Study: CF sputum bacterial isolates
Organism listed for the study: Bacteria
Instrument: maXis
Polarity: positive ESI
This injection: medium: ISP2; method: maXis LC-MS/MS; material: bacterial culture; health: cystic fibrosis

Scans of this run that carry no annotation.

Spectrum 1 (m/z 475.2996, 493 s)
128.9475(18) 148.0546(20) 169.8655(18)
251.0432(65) 252.0429(27) 307.1051(100)
308.1134(21) 363.1689(34) 364.1714(30)
457.3193(18)

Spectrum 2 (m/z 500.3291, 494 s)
123.1138(42) 282.0686(100) 299.2527(40)
313.2746(47) 379.1257(43) 409.1331(44)
427.1478(100) 428.1479(45) 498.2884(50)
498.4868(81)

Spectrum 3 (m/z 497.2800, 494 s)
184.0909(24) 256.2599(36) 269.2427(43)
282.0688(48) 299.2506(35) 314.2756(29)
379.1277(39) 409.1376(49) 441.2131(40)
497.2804(100)

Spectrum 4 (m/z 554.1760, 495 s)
223.0571(100) 225.0430(40) 282.0470(33)
286.0085(30) 295.1945(33) 313.2017(69)
331.2130(86) 332.2155(41) 355.0666(93)
356.0621(45)

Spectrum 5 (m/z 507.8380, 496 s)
137.1280(55) 209.1921(34) 279.2639(34)
282.0652(66) 299.2513(37) 378.2880(74)
378.7877(88) 398.7882(32) 409.1416(100)
427.1436(39)

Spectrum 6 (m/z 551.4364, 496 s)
65.0919(65) 262.8647(63) 263.1552(90)
283.0369(60) 299.0594(78) 331.2109(65)
344.9781(100) 355.0699(84) 356.0641(100)
419.1778(68)

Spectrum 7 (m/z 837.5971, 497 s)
238.7637(23) 301.1111(30) 381.2901(22)
477.3172(35) 480.2644(22) 537.4847(100)
538.4915(71) 543.3143(21) 577.5150(31)
837.5866(25)

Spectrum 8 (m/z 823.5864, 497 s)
193.1329(42) 294.0875(43) 301.1147(86)
392.9093(38) 483.3651(37) 523.4780(100)
524.4731(69) 549.5136(37) 591.2247(39)
823.5807(39)

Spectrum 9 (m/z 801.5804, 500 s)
135.0967(23) 265.9992(25) 441.2997(100)
442.2955(26) 443.2739(87) 444.0614(24)
444.2666(28) 444.2816(26) 461.2771(33)
462.2699(26)

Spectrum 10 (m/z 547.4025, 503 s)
104.9963(100) 113.0899(56) 117.0894(52)
162.0788(54) 245.2163(56) 255.1221(62)
344.9720(75) 350.8974(50) 363.9336(51)
465.2966(50)

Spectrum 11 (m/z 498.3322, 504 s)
140.0743(86) 192.9724(92) 284.1821(86)
299.2652(85) 309.1547(90) 319.2298(100)
415.2733(85) 431.2379(98) 461.2672(95)
463.8156(90)

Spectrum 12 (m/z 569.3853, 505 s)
277.1747(100) 278.1777(36) 279.1894(75)
280.1927(17) 313.1730(18) 327.1549(63)
328.1613(14) 329.1732(78) 330.1741(19)
569.3809(15)

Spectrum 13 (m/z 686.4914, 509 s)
332.2908(76) 409.1336(44) 445.1516(70)
446.1606(38) 498.3111(75) 498.3416(66)
508.3450(40) 551.4980(100) 552.5141(74)
573.7037(39)

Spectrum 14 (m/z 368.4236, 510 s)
106.0613(14) 109.1032(19) 118.0647(16)
119.0830(18) 133.0670(16) 145.0128(15)
157.1001(23) 160.9261(14) 349.0406(16)
368.4256(100)

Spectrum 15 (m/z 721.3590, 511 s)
184.0760(24) 303.1400(22) 341.3046(25)
365.1120(24) 379.1158(22) 413.2799(32)
520.1756(22) 683.2253(34) 700.5604(21)
721.3553(100)

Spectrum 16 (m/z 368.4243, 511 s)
75.9498(19) 119.0787(19) 133.0924(20)
160.0869(21) 161.1307(21) 199.1685(22)
215.1735(23) 340.7866(21) 345.2229(19)
368.4245(100)

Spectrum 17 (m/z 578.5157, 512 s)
120.9905(18) 129.0919(17) 132.0981(21)
244.0469(23) 279.1076(17) 296.0907(18)
300.2828(71) 301.2891(26) 537.5431(17)
578.5114(100)

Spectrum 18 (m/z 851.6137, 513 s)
184.0688(100) 301.1134(86) 356.9242(20)
535.1978(21) 551.5073(98) 552.4986(53)
553.5067(22) 577.5090(27) 648.0398(23)
851.6113(63)

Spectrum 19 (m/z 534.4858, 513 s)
197.9658(17) 211.2083(18) 239.1331(21)
252.0224(18) 256.2597(100) 257.2676(20)
386.9775(18) 499.3565(18) 532.3387(20)
534.4825(50)

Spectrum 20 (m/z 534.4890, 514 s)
107.9571(13) 111.0383(13) 173.0739(24)
177.1008(14) 256.2597(100) 258.2690(13)
282.0771(12) 418.3594(13) 515.2642(12)
534.4847(30)

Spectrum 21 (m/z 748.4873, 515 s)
184.0676(42) 285.1087(16) 383.3105(15)
385.1474(16) 385.2313(100) 386.2372(22)
421.2406(14) 521.3780(13) 691.4528(13)
748.4886(14)

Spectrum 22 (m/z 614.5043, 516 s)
156.0394(58) 209.1226(59) 285.2834(55)
295.0948(57) 299.0645(61) 344.1881(100)
355.0788(66) 381.2906(56) 565.5200(93)
572.2134(56)

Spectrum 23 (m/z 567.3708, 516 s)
116.0131(5) 257.9002(5) 277.1736(100)
278.1777(21) 279.1889(25) 313.1738(6)
327.1565(72) 328.1577(13) 329.1692(39)
330.1721(16)

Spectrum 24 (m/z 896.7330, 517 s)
198.1189(26) 226.9431(24) 371.1722(30)
385.2269(54) 406.2704(31) 534.4807(100)
534.5311(88) 535.4866(83) 539.0823(27)
568.0835(27)

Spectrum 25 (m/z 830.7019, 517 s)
76.0484(21) 184.0684(100) 185.0699(54)
343.0033(24) 444.7898(30) 468.2701(22)
494.3208(25) 610.0678(22) 675.4262(22)
830.6949(32)

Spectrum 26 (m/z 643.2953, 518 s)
216.8953(14) 339.3408(22) 348.3117(13)
365.3087(13) 640.3723(18) 640.4175(18)
640.5139(17) 641.5127(16) 641.5742(13)
643.2878(100)

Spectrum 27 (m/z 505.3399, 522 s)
135.0827(30) 185.1299(33) 217.1405(33)
268.1450(30) 282.0681(100) 374.1035(29)
379.1248(61) 409.1365(47) 410.1294(30)
427.1543(52)

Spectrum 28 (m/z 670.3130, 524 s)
108.9409(27) 283.2670(22) 291.0990(26)
323.1660(24) 460.3187(26) 523.9426(23)
565.2397(29) 597.2116(29) 653.2868(100)
654.2886(48)

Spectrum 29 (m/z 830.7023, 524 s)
184.0679(100) 364.1232(22) 413.2666(29)
423.0673(16) 445.3992(18) 523.4782(28)
565.2429(17) 643.2908(17) 819.2659(16)
830.6912(19)

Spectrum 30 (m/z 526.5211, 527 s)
184.0706(29) 270.2745(100) 271.2874(29)
283.2615(87) 284.2578(43) 284.2867(40)
302.3127(30) 311.2881(42) 523.4525(43)
526.5164(37)

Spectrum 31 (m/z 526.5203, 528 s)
228.2242(20) 239.1760(21) 256.2571(29)
270.2753(100) 271.2768(20) 283.2604(81)
308.2951(21) 334.8369(21) 367.0912(22)
526.5190(77)

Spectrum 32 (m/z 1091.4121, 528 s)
369.1219(13) 469.5341(14) 469.7195(13)
471.1023(100) 472.1075(21) 473.1000(38)
474.1134(12) 475.0947(25) 567.3793(13)
1089.7953(13)

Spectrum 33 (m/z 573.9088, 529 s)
133.0769(100) 133.0946(41) 166.0848(38)
183.1699(35) 188.0994(55) 221.1401(59)
232.1267(36) 329.1851(32) 421.2285(32)
571.3769(64)

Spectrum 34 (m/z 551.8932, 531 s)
133.0799(71) 166.0854(64) 177.1099(61)
188.0970(56) 221.1340(66) 223.0586(75)
299.0607(74) 355.0712(81) 371.0960(100)
404.9720(52)

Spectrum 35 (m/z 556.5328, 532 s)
114.0820(64) 133.0768(69) 212.2416(78)
223.0641(62) 255.2496(65) 256.2597(67)
300.2886(62) 313.3108(69) 361.0197(100)
401.1192(83)

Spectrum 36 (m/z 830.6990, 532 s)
184.0691(100) 185.0705(24) 208.0940(14)
217.1185(14) 385.2413(13) 413.2632(20)
441.2988(30) 577.5182(13) 592.4203(16)
830.7094(32)

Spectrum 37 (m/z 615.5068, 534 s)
223.0560(54) 283.1166(36) 283.1702(41)
301.0529(33) 312.3242(100) 314.3290(37)
357.0636(47) 454.8249(33) 596.4818(42)
615.4988(80)

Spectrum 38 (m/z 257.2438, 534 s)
105.0759(62) 121.0253(65) 147.0829(69)
149.0633(81) 173.1091(56) 174.1132(63)
175.0578(100) 213.1276(64) 253.0260(76)
255.1000(51)

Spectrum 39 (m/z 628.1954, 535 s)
223.0587(24) 285.0042(23) 342.0137(25)
355.0663(100) 356.0699(45) 357.0629(36)
359.0266(37) 359.2479(23) 371.1043(40)
625.6184(23)

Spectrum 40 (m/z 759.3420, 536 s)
217.1007(32) 230.1909(35) 337.1048(44)
371.0812(33) 395.3195(58) 423.3051(54)
464.1646(37) 579.4988(33) 665.4548(36)
759.3434(100)

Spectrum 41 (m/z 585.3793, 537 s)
253.0576(17) 257.2653(12) 300.2912(28)
401.1938(12) 402.1992(12) 466.8042(13)
538.5062(14) 562.8522(12) 583.3647(67)
585.3775(100)

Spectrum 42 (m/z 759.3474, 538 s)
299.2567(28) 309.1900(23) 339.1611(21)
343.0892(24) 395.3091(28) 447.1568(21)
565.5513(24) 639.8803(28) 700.4332(22)
759.3414(100)

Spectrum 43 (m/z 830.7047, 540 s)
175.0891(18) 177.0400(20) 184.0711(100)
185.0695(33) 190.9855(18) 215.2526(18)
414.2517(19) 442.2976(20) 523.4693(31)
830.7112(24)

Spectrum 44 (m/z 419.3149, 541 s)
52.0452(20) 98.9555(23) 149.0171(100)
149.1293(25) 168.0478(18) 306.1683(23)
313.2690(18) 341.1138(21) 383.3270(20)
396.7923(17)

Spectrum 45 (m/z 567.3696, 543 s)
226.9487(9) 259.0527(10) 277.1740(100)
278.1761(28) 279.1875(26) 303.1760(9)
313.1750(15) 327.1565(33) 328.1638(10)
329.1759(26)

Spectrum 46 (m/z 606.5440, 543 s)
95.0404(17) 129.0832(15) 282.0000(16)
282.0674(20) 301.2846(15) 312.2589(18)
328.3221(42) 409.1605(16) 423.8134(16)
606.5478(100)

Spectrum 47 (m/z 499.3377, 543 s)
180.1052(30) 201.1105(31) 264.0626(43)
299.2554(39) 313.1795(42) 341.3050(29)
379.1226(94) 496.4883(31) 497.3250(100)
497.5009(45)

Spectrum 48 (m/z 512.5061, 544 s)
123.1125(18) 282.0730(71) 283.2611(30)
379.1255(67) 380.1310(22) 409.1374(53)
427.1453(80) 427.1938(23) 445.1495(24)
512.5020(100)

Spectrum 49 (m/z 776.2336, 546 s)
135.0830(47) 177.1166(41) 223.0599(30)
355.0674(100) 356.0697(38) 371.0958(72)
430.0952(55) 441.2962(89) 442.3048(46)
487.1436(29)

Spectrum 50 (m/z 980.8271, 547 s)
309.9925(24) 361.1583(26) 413.2629(34)
441.2951(38) 471.2440(26) 562.5181(100)
563.5150(25) 563.5449(32) 621.3221(27)
909.6037(33)

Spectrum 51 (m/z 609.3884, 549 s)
132.0913(28) 133.0787(29) 271.0826(33)
301.1182(30) 327.3221(28) 409.1336(30)
464.1785(28) 593.5429(85) 606.5427(100)
607.5515(96)

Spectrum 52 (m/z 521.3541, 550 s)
100.0766(42) 112.1140(45) 123.1103(44)
194.1875(42) 282.0667(100) 283.0896(38)
338.1829(38) 409.1314(48) 428.1378(60)
509.2287(43)

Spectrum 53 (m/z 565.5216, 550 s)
173.0711(28) 185.1027(18) 243.0930(17)
256.2569(37) 257.2583(18) 268.9730(16)
277.1743(100) 278.1775(29) 327.1583(66)
562.5081(29)

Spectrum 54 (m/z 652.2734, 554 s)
214.1587(48) 233.1708(61) 243.1552(47)
249.2018(56) 493.1198(50) 521.3052(48)
555.4196(47) 649.1583(48) 650.5753(100)
650.6748(50)

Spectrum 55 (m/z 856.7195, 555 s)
184.0682(100) 185.0717(11) 224.1159(6)
226.9434(8) 282.0798(7) 441.2951(14)
442.2937(9) 495.4343(14) 769.5231(7)
856.7155(15)

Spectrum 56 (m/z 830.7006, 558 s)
124.9974(12) 184.0687(100) 185.0718(28)
188.0954(10) 320.8605(13) 379.7784(11)
395.9284(10) 413.2582(22) 594.9366(11)
830.6973(27)

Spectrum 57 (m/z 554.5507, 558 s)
254.2907(37) 270.2808(75) 283.2570(76)
311.2919(100) 312.3292(35) 376.9495(38)
431.7593(37) 437.1794(35) 507.9870(43)
554.5524(47)

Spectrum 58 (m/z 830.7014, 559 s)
133.0807(18) 184.0685(100) 213.9491(19)
302.1979(19) 389.2147(19) 394.2945(19)
409.3209(19) 422.8304(21) 441.2901(33)
830.7114(29)

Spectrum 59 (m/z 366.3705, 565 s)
95.0772(23) 111.0717(16) 179.1052(24)
208.0796(17) 224.1548(19) 284.2934(100)
285.2913(16) 295.1838(20) 324.3238(17)
366.3678(20)

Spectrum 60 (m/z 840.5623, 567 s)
304.0734(34) 340.2950(18) 505.4486(17)
526.3475(18) 537.4858(100) 538.4924(21)
701.6992(19) 756.5146(18) 757.5161(21)
804.5458(19)

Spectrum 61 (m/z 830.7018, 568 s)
117.0853(13) 145.1135(14) 184.0689(100)
184.8866(13) 259.1649(16) 413.2653(22)
432.2763(14) 478.9534(14) 626.1157(14)
809.5478(15)

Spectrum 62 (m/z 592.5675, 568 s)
127.0321(36) 173.0753(100) 249.1801(35)
268.2725(31) 283.2654(65) 301.2273(31)
336.3276(41) 359.1489(31) 386.9667(41)
592.5663(63)

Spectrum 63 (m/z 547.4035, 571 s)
169.1904(80) 211.0168(88) 244.0897(80)
261.0284(82) 313.1904(83) 339.9083(90)
340.0367(80) 341.3036(83) 376.0336(90)
510.8371(100)

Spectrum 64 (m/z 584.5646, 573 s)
175.1412(21) 180.1023(24) 255.2304(19)
256.2650(19) 257.2587(20) 314.8514(20)
388.1989(20) 439.1613(21) 582.5345(21)
584.5595(100)

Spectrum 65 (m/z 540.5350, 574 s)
210.9912(11) 243.2330(11) 256.2594(100)
257.2594(11) 283.2582(20) 284.2914(30)
300.0576(12) 311.2925(65) 391.1328(15)
540.5331(95)

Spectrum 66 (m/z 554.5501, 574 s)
270.2755(57) 271.2821(49) 283.2590(38)
298.3084(22) 311.1611(44) 311.2928(100)
312.2984(59) 313.1794(24) 314.1795(21)
554.5522(81)

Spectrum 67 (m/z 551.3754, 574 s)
262.1809(27) 265.2017(23) 270.2774(69)
275.1230(24) 311.1626(96) 311.2914(100)
313.1751(59) 314.1840(32) 315.9398(23)
551.3713(39)

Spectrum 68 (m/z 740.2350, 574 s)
253.1560(20) 332.9282(19) 382.1508(19)
419.1120(22) 656.5654(20) 699.2095(100)
700.2100(39) 701.2035(59) 702.2075(30)
737.5222(21)

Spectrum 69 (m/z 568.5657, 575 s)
167.0894(20) 282.2739(27) 283.2640(32)
284.2871(43) 310.3070(20) 311.2943(25)
312.3303(26) 409.2729(22) 478.8138(19)
568.5684(100)

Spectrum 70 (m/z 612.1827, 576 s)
129.9866(37) 145.0432(52) 165.0664(35)
299.2526(35) 328.3144(39) 355.0700(100)
427.1362(58) 432.9891(47) 446.9793(35)
452.2577(37)

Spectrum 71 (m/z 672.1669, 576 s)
225.0404(59) 239.2312(57) 255.1574(51)
282.0533(45) 299.0567(100) 356.0699(43)
373.1002(37) 385.2999(36) 431.0855(41)
478.0305(40)

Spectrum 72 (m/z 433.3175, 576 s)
158.9598(62) 161.0223(33) 226.9520(54)
299.2562(69) 301.1149(100) 320.8644(36)
332.3806(34) 341.3058(48) 358.1358(38)
431.2391(42)

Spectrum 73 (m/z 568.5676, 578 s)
163.1062(8) 226.9481(12) 283.2567(19)
284.2885(44) 302.3013(10) 311.2895(33)
312.3224(22) 329.1693(19) 555.8409(8)
568.5671(100)

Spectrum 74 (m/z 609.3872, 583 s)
207.1307(56) 299.2586(52) 355.0673(75)
427.1519(79) 427.2236(58) 470.9060(55)
593.5505(68) 594.5578(55) 606.4028(100)
606.5324(75)

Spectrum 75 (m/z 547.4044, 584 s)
104.9963(63) 120.9895(90) 125.1262(61)
155.0047(65) 159.1138(60) 173.0724(100)
177.1109(59) 185.1001(67) 229.0031(58)
313.1871(65)

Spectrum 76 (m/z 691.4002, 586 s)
173.0734(14) 273.1200(13) 303.1429(13)
356.0650(15) 357.0679(21) 487.0110(15)
502.4011(13) 540.3715(14) 689.5198(27)
691.3967(100)

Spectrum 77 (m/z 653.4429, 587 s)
119.0801(100) 133.0600(23) 173.0777(23)
226.9604(24) 329.1705(31) 331.1153(23)
338.2016(29) 367.1747(25) 428.3179(25)
581.2243(25)

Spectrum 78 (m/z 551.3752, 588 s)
243.9688(9) 261.1784(11) 263.1973(9)
311.1641(80) 311.8788(8) 312.1603(16)
313.1777(100) 314.1850(12) 315.1727(18)
551.3746(48)

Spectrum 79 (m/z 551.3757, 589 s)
111.0674(11) 261.1786(13) 263.1914(16)
311.1606(100) 311.2920(20) 312.1642(42)
313.1784(85) 314.1781(18) 315.1720(15)
551.3729(33)

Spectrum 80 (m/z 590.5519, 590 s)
200.0873(68) 252.8994(62) 283.2580(57)
299.0690(53) 312.3163(52) 338.3419(100)
344.9768(60) 462.7810(51) 587.5521(72)
588.5499(91)

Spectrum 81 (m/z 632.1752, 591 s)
169.0469(53) 193.1051(46) 227.0352(58)
233.1859(49) 298.0892(49) 360.0537(55)
371.2728(58) 496.4253(47) 567.4022(58)
632.1763(100)

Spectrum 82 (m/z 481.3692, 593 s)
125.1241(18) 203.0676(18) 224.0684(20)
231.2912(17) 263.1939(100) 264.1983(15)
269.0060(17) 292.1800(18) 313.1874(17)
481.3660(99)

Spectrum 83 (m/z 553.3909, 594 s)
94.0575(9) 263.1967(22) 311.1596(17)
311.2895(9) 313.1814(100) 314.1791(26)
315.1846(15) 550.6295(23) 551.6268(18)
553.3979(20)

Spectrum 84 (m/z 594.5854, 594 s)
153.8502(22) 280.9368(22) 283.2582(50)
284.2595(31) 284.9543(26) 338.3455(85)
339.3444(48) 358.9638(22) 433.2402(22)
594.5815(100)

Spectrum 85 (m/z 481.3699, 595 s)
95.0770(7) 123.1091(9) 263.1946(67)
264.1982(13) 265.1961(8) 287.0231(8)
312.1671(15) 313.1781(32) 472.1019(7)
481.3655(100)

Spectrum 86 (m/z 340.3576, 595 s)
115.9296(78) 184.8835(53) 186.8772(100)
245.0730(90) 259.1194(71) 338.2745(71)
338.3330(85)

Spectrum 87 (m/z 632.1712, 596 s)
173.0744(100) 191.1855(29) 201.1016(30)
254.7250(34) 266.1839(30) 358.0680(32)
469.3221(29) 481.3586(52) 629.5390(30)
632.1700(50)

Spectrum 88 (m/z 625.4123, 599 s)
171.1101(37) 268.9313(35) 313.1794(100)
314.1804(89) 335.2188(97) 336.2236(98)
355.0622(49) 385.2022(63) 554.3884(75)
555.3942(58)

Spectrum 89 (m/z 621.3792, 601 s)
291.2011(6) 312.3111(9) 313.1787(100)
314.1804(9) 315.1758(8) 352.1172(6)
504.3382(7) 553.3892(63) 554.3920(53)
555.3848(18)

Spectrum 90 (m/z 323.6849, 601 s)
133.0921(100) 169.0857(88) 196.9354(71)
206.8958(62) 207.0275(83) 223.0924(72)
270.9574(96) 282.2234(64) 297.1420(70)
301.1508(78)

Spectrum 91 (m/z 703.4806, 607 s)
134.0806(22) 173.0733(52) 174.0522(20)
175.0827(22) 175.1203(100) 178.1552(20)
208.1706(20) 313.1775(65) 553.3859(56)
554.3862(49)

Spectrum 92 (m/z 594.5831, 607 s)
123.1088(25) 159.1334(28) 338.3349(40)
338.3724(27) 339.3431(29) 356.3513(23)
577.5828(26) 591.4402(40) 591.5079(22)
594.5807(100)

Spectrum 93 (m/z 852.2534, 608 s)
184.0720(64) 297.0822(46) 298.0844(54)
335.9264(34) 355.0666(79) 356.0683(50)
371.0959(100) 429.0866(53) 430.0818(62)
445.1168(70)

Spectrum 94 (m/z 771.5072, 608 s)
134.0812(13) 174.9335(16) 215.1414(16)
225.0793(17) 241.0997(100) 241.1710(14)
242.0988(39) 553.3792(31) 554.3926(21)
767.4616(17)

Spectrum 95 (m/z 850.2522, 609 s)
297.0803(62) 299.0620(65) 355.0736(100)
359.0179(51) 371.0991(71) 372.1017(61)
429.0898(60) 431.0909(44) 447.1212(51)
553.3967(48)

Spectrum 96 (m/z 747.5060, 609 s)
186.9815(9) 195.1156(9) 213.1127(10)
215.1474(9) 217.1009(100) 218.1040(13)
218.1700(10) 271.2273(9) 532.4088(9)
747.4999(9)

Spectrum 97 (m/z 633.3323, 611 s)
104.9967(46) 223.0606(45) 258.1000(40)
269.8984(42) 347.1178(100) 351.1151(47)
365.1258(67) 437.1534(44) 459.1691(49)
631.4355(55)

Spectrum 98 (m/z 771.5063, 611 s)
133.0829(17) 177.1090(12) 193.0865(10)
241.1019(100) 242.1046(28) 242.2820(39)
243.1065(11) 313.2659(10) 467.2748(10)
554.3972(10)

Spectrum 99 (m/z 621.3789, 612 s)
92.0499(12) 94.0594(14) 205.1026(14)
263.1983(12) 311.2941(14) 313.1779(80)
314.1847(19) 345.2150(12) 553.3864(100)
554.3869(35)

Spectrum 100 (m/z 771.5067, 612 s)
169.0780(30) 186.0651(36) 186.1166(32)
241.1000(100) 242.1023(32) 242.1511(32)
242.2811(31) 313.1883(34) 553.3929(79)
769.7000(41)

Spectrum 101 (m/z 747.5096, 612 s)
79.9014(14) 197.2131(12) 201.1188(11)
214.1006(14) 214.2520(23) 217.1020(100)
287.1886(12) 538.9684(13) 553.3753(15)
745.4345(13)

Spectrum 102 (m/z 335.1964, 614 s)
151.9310(31) 172.0294(29) 178.9211(38)
183.0187(27) 196.9387(100) 198.9330(30)
201.0319(29) 263.0154(27) 272.1143(29)
286.9656(29)

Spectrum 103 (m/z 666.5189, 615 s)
84.9737(39) 111.1033(32) 130.1524(43)
136.0536(38) 136.1051(100) 137.1047(64)
138.0988(38) 297.1013(32) 311.2928(38)
346.2143(32)

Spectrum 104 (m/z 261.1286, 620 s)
107.0410(49) 143.0834(48) 175.0574(68)
176.0616(71) 217.1040(48) 219.0961(44)
245.1234(100) 247.1317(72) 248.1315(41)
249.1487(46)

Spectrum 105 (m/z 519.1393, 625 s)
147.0587(32) 149.0380(21) 167.0506(35)
168.0480(28) 225.0422(23) 281.0497(37)
299.0577(100) 300.0582(42) 301.0539(43)
517.3678(28)

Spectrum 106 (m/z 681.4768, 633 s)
119.0805(100) 146.1149(33) 157.1004(35)
447.9683(35) 537.4900(37) 538.5010(51)
665.4596(34) 667.2330(58) 668.2352(40)
679.4565(45)

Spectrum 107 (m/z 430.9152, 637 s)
115.0724(38) 135.0968(40) 158.9596(100)
221.1417(41) 226.9512(82) 301.1134(42)
310.2791(41) 378.2253(36) 429.2850(37)
429.3102(79)

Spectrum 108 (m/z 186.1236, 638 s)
114.9488(42) 118.9573(28) 156.0737(48)
157.0804(30) 159.0853(100) 169.0734(44)
170.0899(45) 171.0903(88) 184.1061(35)
186.1224(43)

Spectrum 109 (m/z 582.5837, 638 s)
120.9876(47) 133.0824(42) 243.9227(38)
283.2604(36) 298.3087(48) 311.2901(70)
313.1761(33) 327.3401(30) 341.2159(67)
582.5809(100)

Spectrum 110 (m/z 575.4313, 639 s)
115.0833(28) 133.0788(27) 179.0736(34)
213.1415(28) 215.1330(28) 227.1949(31)
235.1687(29) 294.3101(47) 463.2962(31)
575.4273(100)

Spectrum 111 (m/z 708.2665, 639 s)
133.0773(57) 261.2224(41) 265.9643(61)
356.0644(38) 359.0891(41) 667.2392(98)
668.2415(92) 669.2441(100) 705.1920(63)
706.1983(39)

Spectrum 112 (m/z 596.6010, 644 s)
177.1046(26) 226.9560(32) 311.2893(51)
312.3203(48) 313.3227(30) 330.3246(27)
360.3084(33) 496.7994(28) 594.5795(49)
596.5959(100)

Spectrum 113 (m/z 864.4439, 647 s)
45.0321(52) 186.0731(49) 300.2332(49)
341.2194(52) 415.2227(50) 430.2481(85)
456.9361(48) 577.6754(48) 583.4374(52)
864.4385(100)

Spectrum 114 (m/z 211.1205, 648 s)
129.0396(30) 142.0469(37) 180.0802(37)
182.0882(47) 183.0844(60) 187.1215(31)
196.0925(100) 197.0987(38) 198.1270(30)
211.1191(55)

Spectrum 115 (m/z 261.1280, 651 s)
175.0614(100) 175.1276(51) 203.1690(48)
233.0961(52) 245.1101(48) 247.1030(57)
247.1374(60) 248.1255(91) 250.0750(53)
259.1342(51)

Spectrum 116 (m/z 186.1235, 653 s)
128.9520(46) 144.0783(49) 156.0722(92)
158.0941(63) 159.0833(91) 168.0788(42)
169.0643(51) 170.0901(92) 171.0884(100)
186.1208(71)

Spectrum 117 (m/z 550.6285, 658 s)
97.8992(12) 129.9820(12) 133.0784(12)
196.2225(13) 263.1985(26) 268.2917(14)
285.0123(13) 313.1766(100) 314.1798(15)
550.6242(57)

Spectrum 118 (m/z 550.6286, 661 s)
132.9750(11) 266.1385(10) 313.1775(100)
314.1815(16) 317.9193(10) 415.3645(11)
547.4814(11) 548.4082(11) 548.6645(12)
550.6236(64)
